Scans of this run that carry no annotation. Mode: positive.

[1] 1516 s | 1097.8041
large [50-100%]: [1097.805]
small [0-10%]: [815.549	816.554	817.555	887.570	901.587	1027.765]

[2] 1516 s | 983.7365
large [50-100%]: [983.738]
small [0-10%]: [981.702]

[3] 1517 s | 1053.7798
large [50-100%]: [1053.779]
small [0-10%]: [309.281	771.524	772.528	843.545	844.548	857.558]

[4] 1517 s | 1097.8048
large [50-100%]: [1097.803]
small [0-10%]: [309.279	310.283	533.294	771.522	815.549	816.553	817.554	887.572	888.572	901.582]

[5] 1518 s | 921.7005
large [50-100%]: [921.700]
small [0-10%]: [639.443	711.464]

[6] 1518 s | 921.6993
large [50-100%]: [921.698]
small [0-10%]: [639.445	711.463]

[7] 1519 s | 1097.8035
large [50-100%]: [1097.803]
small [0-10%]: [771.521	815.548	816.551	817.554	887.568	888.575	901.585	1027.762]

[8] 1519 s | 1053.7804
large [50-100%]: [1053.778]
small [0-10%]: [310.282	727.496	771.522	772.527	843.544	844.547	857.558]

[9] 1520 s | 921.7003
large [50-100%]: [921.700]
small [0-10%]: [310.284	639.443	711.466]

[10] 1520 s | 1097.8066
large [50-100%]: [1097.804]
small [0-10%]: [309.279	533.288	771.518	815.548	816.552	817.554	887.569	888.572	901.583]

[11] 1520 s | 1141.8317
large [50-100%]: [1141.828]
small [0-10%]: [815.549	859.574	860.577	861.581	931.595	945.612	1071.788]

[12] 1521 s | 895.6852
large [50-100%]: [895.684]

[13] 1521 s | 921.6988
large [50-100%]: [921.699]
small [0-10%]: [639.443	711.463]

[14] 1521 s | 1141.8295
large [50-100%]: [1141.829]
small [0-10%]: [859.575	860.580	861.580	931.594]

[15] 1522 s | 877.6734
large [50-100%]: [877.674]
small [0-10%]: [90.976	226.953	809.663]

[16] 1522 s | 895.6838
large [50-100%]: [895.684]

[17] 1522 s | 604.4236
large [50-100%]: [604.424]
small [0-10%]: [226.952	265.963	569.404	569.904]

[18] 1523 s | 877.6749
large [50-100%]: [877.674]
small [0-10%]: [90.978	226.952	809.663]

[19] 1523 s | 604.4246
large [50-100%]: [604.423]
small [0-10%]: [265.963	309.279]

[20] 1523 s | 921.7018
large [50-100%]: [921.701]

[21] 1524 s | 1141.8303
large [50-100%]: [1141.832]
small [0-10%]: [859.574	860.581	861.583	931.590]

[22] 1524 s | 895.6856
large [50-100%]: [895.685]
small [0-10%]: [265.963]

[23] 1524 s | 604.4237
large [50-100%]: [604.425]
small [0-10%]: [129.989	226.951	265.963	309.280	569.404]

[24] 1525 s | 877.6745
large [50-100%]: [877.675]
small [0-10%]: [90.977	226.952	362.929	809.668	810.666]

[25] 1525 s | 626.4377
large [50-100%]: [626.438]
small [0-10%]: [309.281	591.417	591.917]

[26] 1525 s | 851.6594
large [50-100%]: [851.660]
small [0-10%]: [226.954]

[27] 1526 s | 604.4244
large [50-100%]: [604.424]
small [0-10%]: [226.952	265.964	309.279]

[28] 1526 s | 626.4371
large [50-100%]: [626.437]
small [0-10%]: [309.279	591.416	591.915]

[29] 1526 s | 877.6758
large [50-100%]: [877.673]
small [0-10%]: [90.977	226.953	809.662]

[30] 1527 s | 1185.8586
large [50-100%]: [1185.855]
small [0-10%]: [903.601	904.606]

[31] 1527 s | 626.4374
large [50-100%]: [626.437]
small [0-10%]: [309.279	310.283]

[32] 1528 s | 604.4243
large [50-100%]: [604.424]
small [0-10%]: [226.952	265.963	309.280]

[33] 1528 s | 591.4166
large [50-100%]: [591.415]
medium [10-50%]: [589.430]

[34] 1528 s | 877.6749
large [50-100%]: [877.673]
small [0-10%]: [226.952	809.663	810.667]

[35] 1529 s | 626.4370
large [50-100%]: [626.438]
small [0-10%]: [309.280	310.284]

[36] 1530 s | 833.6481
large [50-100%]: [833.647]
small [0-10%]: [626.937]

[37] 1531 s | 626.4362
large [50-100%]: [626.437]
small [0-10%]: [309.280	310.283]

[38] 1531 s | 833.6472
large [50-100%]: [833.649]
small [0-10%]: [226.952	626.940]

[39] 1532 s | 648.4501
large [50-100%]: [648.450]
small [0-10%]: [309.280	310.283	613.429	613.930]

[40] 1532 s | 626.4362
large [50-100%]: [626.436]
small [0-10%]: [309.280	310.284]

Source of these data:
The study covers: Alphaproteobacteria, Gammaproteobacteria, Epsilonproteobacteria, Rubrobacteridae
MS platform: maXis
Extract: acetone extract of biomass
Method: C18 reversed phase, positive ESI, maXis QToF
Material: bacterial cells
Data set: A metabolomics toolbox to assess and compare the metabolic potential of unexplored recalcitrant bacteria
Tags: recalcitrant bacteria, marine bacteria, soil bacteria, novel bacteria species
